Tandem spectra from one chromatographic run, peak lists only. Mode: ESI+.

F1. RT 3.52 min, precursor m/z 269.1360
strong (>30%): 269.1348
medium (5-30%): 139.1118 167.1108 209.0049 221.0130 222.0730

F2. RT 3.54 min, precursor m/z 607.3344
strong (>30%): 230.1129
medium (5-30%): 183.1491 213.1664 231.1129 245.1307 337.2229 338.2201 376.2228 377.2343 497.2762 594.3195
weak (<5%): 185.1627 252.1327 365.2154

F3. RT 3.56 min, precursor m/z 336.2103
strong (>30%): 120.0810 132.1020 171.1495
medium (5-30%): 86.0969 121.0811 126.0566 195.1131 199.1435 212.1431 217.1344 279.1709 294.1816 296.1946 314.1874

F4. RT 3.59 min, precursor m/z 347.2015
strong (>30%): 171.1477 177.0990 199.1434
medium (5-30%): 108.0795 132.1022 150.0311 200.1458 217.1350 221.1222 236.8786 283.0415 285.1252 304.9857 336.1660

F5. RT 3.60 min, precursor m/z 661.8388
strong (>30%): 201.1214 230.1139 244.1286 255.1676 300.1917
medium (5-30%): 197.1218 217.1202 231.1128 268.1649 464.2560 532.2159 604.3165 637.0670 656.2792

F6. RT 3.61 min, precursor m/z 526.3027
strong (>30%): 526.3018
medium (5-30%): 171.0921 201.1604 215.1404 227.1560 229.1613 241.0913 255.1487 269.1445 312.1728 349.2257 395.2336 396.2352 429.0434

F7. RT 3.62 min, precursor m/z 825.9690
strong (>30%): 825.9617
medium (5-30%): 183.9064 247.8941 313.9072 337.9003 345.9496 373.1912 382.2737 406.1632 439.1660 565.9655 693.9501 696.5437 822.4143

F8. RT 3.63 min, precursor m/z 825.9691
strong (>30%): 825.9626
medium (5-30%): 197.0738 201.9212 243.9404 245.8971 249.1085 254.9290 266.8781 446.1456 469.9117 475.1647 582.9407 776.8701 823.0093

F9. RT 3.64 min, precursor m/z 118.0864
strong (>30%): 118.0868
medium (5-30%): 118.0651

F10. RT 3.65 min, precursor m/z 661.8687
strong (>30%): 245.1127
medium (5-30%): 246.1137 280.1620 298.1736 342.1828 496.3105
weak (<5%): 101.0727 246.1455 356.1417 397.2499 440.2620 497.3197 583.3369 584.3308

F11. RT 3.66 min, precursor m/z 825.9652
strong (>30%): 825.9659
medium (5-30%): 227.9229 263.8994 268.1757 285.1136 337.8942 387.1935 409.2234 431.9432 469.9207 496.8748 579.9518 581.9390 693.9396

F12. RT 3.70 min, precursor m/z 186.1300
strong (>30%): 163.1129
medium (5-30%): 119.0805 145.0959 162.0104 169.0877 181.1236 181.9722 186.1295

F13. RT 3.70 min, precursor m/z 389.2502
strong (>30%): 389.2528
medium (5-30%): 149.0192 211.1402 215.1084 335.1970 356.1052 360.1984 387.0567
weak (<5%): 212.0117 229.1571

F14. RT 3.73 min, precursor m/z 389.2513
strong (>30%): 389.2511
medium (5-30%): 113.1329 115.0742 140.0883 149.0302 167.0361 243.1598 353.1711 376.1942 387.2365
weak (<5%): 165.8682 340.3619

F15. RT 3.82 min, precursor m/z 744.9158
strong (>30%): 169.1309 229.1529 409.2072
medium (5-30%): 230.1602 241.0820 339.1319 368.2291 437.2063 438.2187 530.2896 550.2946 551.2792 607.3146 686.3740

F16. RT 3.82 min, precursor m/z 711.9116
strong (>30%): 344.1826
medium (5-30%): 120.0819 199.1057 227.0997 245.1318 253.1571 298.1790 342.1808 345.1835 369.2513 397.2470 496.3217 583.3318 593.3499

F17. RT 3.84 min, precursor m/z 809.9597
strong (>30%): 360.1920
medium (5-30%): 263.1420 264.1429 361.1951
weak (<5%): 98.0619 196.1223 197.1289 200.1401 229.1325 268.1650 362.1992 537.3081 538.3125 638.3586

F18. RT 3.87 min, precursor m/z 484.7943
strong (>30%): 132.1010 197.1280 342.1873 397.2482 473.2708 484.7917
medium (5-30%): 201.1096 279.1513 284.1972 298.1787 338.1806 339.2214 343.1854 474.2715

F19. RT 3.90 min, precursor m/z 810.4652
strong (>30%): 263.1366 360.1913
medium (5-30%): 209.0942 229.1534 230.1166 264.1332 288.1647 344.1779 361.1910 362.1971 467.2733 621.3144 638.3328 639.3574

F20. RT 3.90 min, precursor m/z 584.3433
strong (>30%): 263.1416 360.1911
medium (5-30%): 118.0918 217.1374 219.0731 225.1546 229.1465 234.1689 264.1389 361.1981 399.2474 499.2529 552.4293 584.3414

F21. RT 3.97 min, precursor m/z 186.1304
strong (>30%): 99.0642 149.1302 163.1167 164.1093 180.0088 181.1271 182.1236
medium (5-30%): 168.1061

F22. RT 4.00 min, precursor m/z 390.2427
strong (>30%): 188.1414 245.1652 277.1549 278.1626
medium (5-30%): 98.0990 132.0810 133.0737 217.1683 218.1464 228.1320 245.9404 273.1550 279.1616 363.0406

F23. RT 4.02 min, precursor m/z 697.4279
strong (>30%): 473.2696 474.2899 697.4260
medium (5-30%): 167.1128 189.0835 331.1243 340.1611 342.1783 360.2253 365.2560 453.2483 519.3089 535.1687 581.9626

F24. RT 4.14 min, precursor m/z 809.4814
strong (>30%): 473.2759 474.2781
medium (5-30%): 211.1465 245.1242 246.1376 279.1697 537.3021 572.3429 573.3509 751.4337
weak (<5%): 308.1910 376.2258 409.2368 475.2774

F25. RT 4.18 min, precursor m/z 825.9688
strong (>30%): 825.9631
medium (5-30%): 200.1441 211.1712 231.1127 246.8919 330.8902 336.8768 371.9458 469.1213 470.9007 549.8854 572.3231 581.9254 693.9570

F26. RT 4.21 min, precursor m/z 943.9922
strong (>30%): 943.9952
medium (5-30%): 143.0546 216.0976 547.3080
weak (<5%): 242.1586 254.1512 268.1642 279.1665 395.2705 425.2212 569.3133 621.3535 739.3209 833.3951

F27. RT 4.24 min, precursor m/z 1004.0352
strong (>30%): 943.9937
medium (5-30%): 84.9142 155.0727 183.1109 245.1169 350.1224 395.9165 494.1131 767.2496 936.0420 944.9758 945.0806 945.9984 1001.9786

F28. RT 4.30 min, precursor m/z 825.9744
strong (>30%): 125.0588 141.0512 175.1053 215.1412 231.1014 245.8885 258.1067 294.9225 335.9127 337.8910 357.9082 532.2828 581.9585 677.9554

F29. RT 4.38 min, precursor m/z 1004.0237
strong (>30%): 943.9913 944.9858
medium (5-30%): 101.0249 199.1084 241.0797 286.1829 362.9103 495.0125 566.9561 571.2278 586.3151 945.5756 945.9905 971.1367

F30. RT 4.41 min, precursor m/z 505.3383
strong (>30%): 505.3351
medium (5-30%): 150.0540 333.1557 425.1511 427.0572 459.2194 476.0587 485.2563 486.9801
weak (<5%): 238.1516 489.2787

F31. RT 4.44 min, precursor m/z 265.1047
strong (>30%): 265.1037
medium (5-30%): 115.1159 193.0851 222.9936 247.2105 249.2112

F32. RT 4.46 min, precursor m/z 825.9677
strong (>30%): 825.9631
medium (5-30%): 219.0590 245.8900 249.1318 254.9275 256.9721 355.9085 436.9479 545.3876 582.9434 693.9330 693.9745 699.3851 734.4439

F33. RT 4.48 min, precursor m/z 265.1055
strong (>30%): 265.1044
medium (5-30%): 115.1067 207.1242 236.0010
weak (<5%): 173.1552

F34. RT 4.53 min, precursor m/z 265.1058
strong (>30%): 265.1026
medium (5-30%): 207.1163 226.0795 247.2421 263.2339

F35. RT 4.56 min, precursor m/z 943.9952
strong (>30%): 943.9913
medium (5-30%): 185.0141 213.1129 262.1223 287.0931 303.1570 427.9967 431.1516 444.1328 473.1839 652.9655 686.8058 687.2392 710.4268

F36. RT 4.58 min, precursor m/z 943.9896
strong (>30%): 943.9979
medium (5-30%): 178.9318 272.1075 394.7987 464.8785 510.1547 567.2964 593.3344 685.3564 692.2518 745.1356 747.0352 784.3300 856.9781

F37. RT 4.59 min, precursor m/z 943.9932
strong (>30%): 943.9893
medium (5-30%): 284.1351 368.9568 377.1483 520.2831 527.0135 565.9507 624.6077 690.6443 698.3008 769.9750 789.9523 794.3514 852.8702

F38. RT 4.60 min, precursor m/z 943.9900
strong (>30%): 155.0742 943.9907
medium (5-30%): 141.0562 199.0911 202.9947 211.0271 236.9577 360.1555 421.3474 439.3603 529.1158 713.1818 721.1967 738.8953

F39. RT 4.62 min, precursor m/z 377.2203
strong (>30%): 377.2199
medium (5-30%): 197.0820 221.0490 277.1718 338.2180 341.1036 358.0971 375.2059
weak (<5%): 174.9066 372.1104 373.0651

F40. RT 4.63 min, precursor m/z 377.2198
strong (>30%): 377.2204
medium (5-30%): 270.0122 320.1645 331.9092 340.0318 355.1829
weak (<5%): 101.9342 272.0232

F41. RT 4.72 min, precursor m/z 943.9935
strong (>30%): 189.1670 423.3618 424.3614 441.3790 600.3840 617.4021 943.9841
medium (5-30%): 215.1867 227.2065 230.1970 442.3691 443.3735 629.7185 635.4029

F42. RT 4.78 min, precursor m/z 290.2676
strong (>30%): 290.2695
medium (5-30%): 145.1008 242.2429 251.1577 257.0152 266.8927 271.0149 272.0321 275.0402 287.1442

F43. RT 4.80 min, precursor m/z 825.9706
strong (>30%): 825.9638
medium (5-30%): 245.9033 263.9034 315.9332 319.9302 337.8881 354.9608 431.2255 431.9447 469.9144 545.1259 583.8842 693.9598 695.9521

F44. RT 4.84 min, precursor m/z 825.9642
strong (>30%): 825.9664
medium (5-30%): 111.0471 175.9965 186.9844 216.1013 247.8862 259.9323 350.9669 403.9529 467.9437 581.9476 649.3555 693.9509 695.9638

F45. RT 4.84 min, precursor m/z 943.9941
strong (>30%): 943.9924
medium (5-30%): 233.1960 290.8024 353.0094 537.1160 715.8727 826.6036 844.4139 888.7249 900.8431 905.8990 936.4852
weak (<5%): 656.9620 772.0063

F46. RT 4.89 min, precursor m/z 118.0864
strong (>30%): 118.0860
weak (<5%): 98.1689

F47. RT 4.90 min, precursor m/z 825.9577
strong (>30%): 825.9700
medium (5-30%): 245.9022 247.8856 261.9018 263.9019 298.0005 337.9006 469.9403 583.9329 584.9537 588.9854 675.9781 695.9594 783.0380

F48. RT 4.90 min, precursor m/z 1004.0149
strong (>30%): 943.9938
medium (5-30%): 271.1464 288.0006 325.0988 365.0101 375.9205 379.2495 502.8504 519.2777 541.0018 923.0386 943.9223 944.0616 944.9807

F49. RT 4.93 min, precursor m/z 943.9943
strong (>30%): 943.9813
medium (5-30%): 189.1283 346.1282 399.0270 548.0651 610.8934 633.3537 635.3157 902.9401 942.4467
weak (<5%): 626.6857 770.1304 779.4537 921.9371

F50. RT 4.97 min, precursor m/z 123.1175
strong (>30%): 123.1168
medium (5-30%): 90.9475

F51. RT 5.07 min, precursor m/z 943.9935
strong (>30%): 944.0012
medium (5-30%): 403.0518 427.8369 453.0759 468.2520 496.9958 539.2659 636.9401 661.9374 666.8195 678.3228 777.9582 866.7139 888.1426

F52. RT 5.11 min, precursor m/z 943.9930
strong (>30%): 943.9877
medium (5-30%): 263.1597 342.9304 464.2817 737.9462 858.0258 921.0684
weak (<5%): 542.2958 718.4413 873.0804

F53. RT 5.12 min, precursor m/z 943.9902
strong (>30%): 943.9960
medium (5-30%): 346.1285 438.8862 484.7867 561.0585 587.6193 682.7862 821.0017 846.0734
weak (<5%): 194.8141 322.8162 624.8018 685.7083 884.9023

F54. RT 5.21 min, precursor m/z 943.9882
strong (>30%): 313.0589 437.1894 943.9904
medium (5-30%): 205.0965 226.0921 249.1342 258.1523 302.1678 305.1713 360.1918 438.2227 530.2681 664.9828 941.3676

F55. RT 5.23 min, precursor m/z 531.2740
strong (>30%): 119.0858 531.2785
medium (5-30%): 85.0299 91.0523 111.0447 117.0688 118.0886 120.0893 133.0624 171.1314 261.1141 263.1269 397.2143 398.2012

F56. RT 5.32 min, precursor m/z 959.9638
strong (>30%): 958.0045 959.9598
medium (5-30%): 126.9750 321.9356 360.9335 442.9057 614.3139 663.3781 677.4713 822.9021 902.0354 921.9647 942.1767 957.8342

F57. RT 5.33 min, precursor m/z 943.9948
strong (>30%): 943.9938
medium (5-30%): 155.0666 192.9388 273.0634 427.0168 438.1339 439.1800 714.7036
weak (<5%): 95.0470 400.0212 678.9943 785.0002 925.9728 941.5059

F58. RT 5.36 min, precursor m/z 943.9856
strong (>30%): 943.9989
medium (5-30%): 234.1258 291.0638 365.9769 368.1771 371.0646 390.2384 410.1438 441.2402 470.2997 524.2739 602.0025 729.0492 870.3924

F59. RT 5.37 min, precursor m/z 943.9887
strong (>30%): 944.0024
medium (5-30%): 180.8945 274.0325 281.1591 291.0600 384.0060 420.1292 424.4753 459.9696 544.0486 573.2750 574.6849 679.9517 941.5485

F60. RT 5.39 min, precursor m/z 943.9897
strong (>30%): 944.0014
medium (5-30%): 176.0308 240.9157 259.1013 263.1512 368.9631 381.1294 399.1817 461.2328 515.3243 546.9429 659.2006 708.9983 800.9996

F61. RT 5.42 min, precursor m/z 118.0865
strong (>30%): 118.0865
medium (5-30%): 83.6971

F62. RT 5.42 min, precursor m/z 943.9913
strong (>30%): 943.9912
medium (5-30%): 391.2245 424.2115 479.2228 546.7657 555.1079 562.9998 569.6890 571.0531 625.0023 644.0501 709.3358 885.9406
weak (<5%): 131.9949

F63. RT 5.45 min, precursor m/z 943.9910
strong (>30%): 943.9916
medium (5-30%): 257.1504 322.9421 470.2431 497.0797 617.1322 663.3447
weak (<5%): 335.9482 811.3351 837.3762 919.0635

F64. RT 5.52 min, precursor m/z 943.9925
strong (>30%): 943.9972
medium (5-30%): 178.8906 213.1617 220.0306 306.1565 401.2177 440.1710 530.2864 673.3940 679.0166 735.0056 786.3589 913.3901 924.0818

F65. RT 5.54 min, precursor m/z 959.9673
strong (>30%): 959.9659
medium (5-30%): 178.0021 258.8198 316.0162 442.8022 566.9628 628.8600 648.2702 683.0830 763.9531 800.0725 839.1321 855.0400 957.9988

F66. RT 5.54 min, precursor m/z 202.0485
strong (>30%): 202.0508
medium (5-30%): 116.0020 159.9691 167.0674 196.9927

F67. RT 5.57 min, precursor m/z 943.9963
strong (>30%): 943.9982
medium (5-30%): 120.0869 245.1176 278.0710 279.0281 285.1626 288.1290 337.2214 350.2105 422.2121 455.2778 487.2033 524.1617 909.8911

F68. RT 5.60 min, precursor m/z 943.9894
strong (>30%): 944.0005
medium (5-30%): 179.1065 226.9439 257.0544 274.8299 300.2633 328.1974 378.9899 383.2643 392.8979 422.1439 453.2504 524.1795 581.2325

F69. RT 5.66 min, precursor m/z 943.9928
strong (>30%): 943.9955
medium (5-30%): 244.1666 247.1656 420.2345 459.1676 543.2056 562.2091 642.2574 661.2731 743.0140 816.0858 836.3914 936.2144
weak (<5%): 640.3849

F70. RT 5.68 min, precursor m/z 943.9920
strong (>30%): 944.0023
medium (5-30%): 106.0436 223.1044 284.1586 404.1246 418.7886 425.1311 439.1566 580.1177 611.2816 636.8477 749.3433 763.9916 941.1161

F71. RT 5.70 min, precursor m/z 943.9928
strong (>30%): 943.9944
medium (5-30%): 134.9973 236.1142 275.0681 299.1971 352.1387 446.0263 473.9929 506.1389 537.6876 561.2791 609.3657 721.3230 876.1445

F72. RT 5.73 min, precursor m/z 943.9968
strong (>30%): 943.9961
medium (5-30%): 176.0349 239.0922 355.0270 359.2147 386.8929 437.1768 602.9298
weak (<5%): 409.7892 731.4666 731.8636

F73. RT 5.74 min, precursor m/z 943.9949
strong (>30%): 943.9883
medium (5-30%): 120.0825 239.1556 271.0464 302.1801 341.1686 400.2715 423.1371 439.1372 451.0829 458.3924 479.8922 673.0800 771.0646

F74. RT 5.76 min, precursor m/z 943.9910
strong (>30%): 944.0024
medium (5-30%): 156.9494 270.1797 275.0702 284.1507 289.1515 292.0956 343.2139 397.2407 422.1462 465.1656 487.1899 828.9013 859.3293

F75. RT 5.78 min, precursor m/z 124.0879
strong (>30%): 124.0853
weak (<5%): 75.1862

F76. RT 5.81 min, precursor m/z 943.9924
strong (>30%): 943.9901
medium (5-30%): 120.0845 127.0121 320.1898 385.2098 398.8169 422.1166 423.1342 479.1594 562.1555 579.2623 650.2806 677.0484 796.9863

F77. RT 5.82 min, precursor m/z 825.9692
strong (>30%): 825.9637
medium (5-30%): 194.9555 216.9912 265.8969 291.0540 317.0602 339.9369 357.8945 358.8882 449.9014 449.9476 469.9258 695.9536 798.6672

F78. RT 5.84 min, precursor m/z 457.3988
strong (>30%): 457.4029
medium (5-30%): 334.8529 379.9273 380.3144 398.3021 398.3267 437.2372
weak (<5%): 158.0821 363.1146 381.3111 391.0996 396.1593 400.2968

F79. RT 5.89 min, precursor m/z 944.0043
strong (>30%): 944.0146
medium (5-30%): 275.0666 277.0757 293.1088 329.2020 368.9946 423.1704 437.1203 439.0850 536.1674 617.2336 646.3920 651.7660 747.4702

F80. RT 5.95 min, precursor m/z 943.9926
strong (>30%): 943.9951
medium (5-30%): 242.9217 243.9618 441.2436 542.2770 579.2183 598.9344 610.6536 619.7280 657.3475 680.5081 904.8622
weak (<5%): 647.3582 907.7232

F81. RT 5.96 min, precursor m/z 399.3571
strong (>30%): 399.3618
medium (5-30%): 84.0820 131.9739 177.0811 249.1441 253.0957 324.0793 339.2218 347.2133 371.1982 379.1118 380.3259 383.2824 384.2911

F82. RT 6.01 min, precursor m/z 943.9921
strong (>30%): 943.9902
medium (5-30%): 120.0771 213.1244 233.0218 284.1486 328.1633 413.1108 427.2930 514.1931 523.9436 710.9926 740.9738 763.6042 940.8267

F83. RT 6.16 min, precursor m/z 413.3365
strong (>30%): 129.1048 308.2969 413.3369
medium (5-30%): 84.0810 169.0887 171.1031 181.0491 189.1196 256.1315 285.1658 309.3037 369.0765 397.3011 408.3861

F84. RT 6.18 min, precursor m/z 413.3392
strong (>30%): 119.0890 189.1198 308.2967 413.3426
medium (5-30%): 84.0795 119.0651 129.1010 171.0848 251.1488 297.0940 309.2874 357.2904 372.2143 395.3383

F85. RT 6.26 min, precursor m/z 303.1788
strong (>30%): 303.1827
medium (5-30%): 152.9997 203.0911 221.1050 227.2046 234.9983
weak (<5%): 192.9987 250.3065

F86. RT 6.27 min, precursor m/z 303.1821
strong (>30%): 256.1011 301.1337
medium (5-30%): 216.9727 223.1020 237.1071 238.0950 280.9877

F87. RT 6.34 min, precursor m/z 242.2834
strong (>30%): 242.2848
medium (5-30%): 201.0866

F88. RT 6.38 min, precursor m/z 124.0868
strong (>30%): 124.0850
medium (5-30%): 90.6104

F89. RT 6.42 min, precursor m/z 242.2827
strong (>30%): 242.2841
medium (5-30%): 164.0571

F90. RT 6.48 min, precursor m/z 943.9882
strong (>30%): 943.9905
medium (5-30%): 163.0964 216.9248 274.1640 336.1934 378.8686 399.1721 404.8107 425.1977 437.1886 533.1724 644.0004 684.0688 882.8442

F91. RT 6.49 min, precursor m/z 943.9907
strong (>30%): 943.9997
medium (5-30%): 210.9235 280.0461 297.2014 464.6968 478.7187 580.2047 651.1893 715.1562 767.4705 768.4659 772.9886 780.0463 927.0869

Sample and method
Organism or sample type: Staphylococcus aureus
Acquired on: maXis
Study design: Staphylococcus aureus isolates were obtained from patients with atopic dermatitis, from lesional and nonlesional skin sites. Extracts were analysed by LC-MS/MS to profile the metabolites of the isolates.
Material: bacterial isolate extract
Extract: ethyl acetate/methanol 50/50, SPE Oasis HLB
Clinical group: atopic dermatitis
Project: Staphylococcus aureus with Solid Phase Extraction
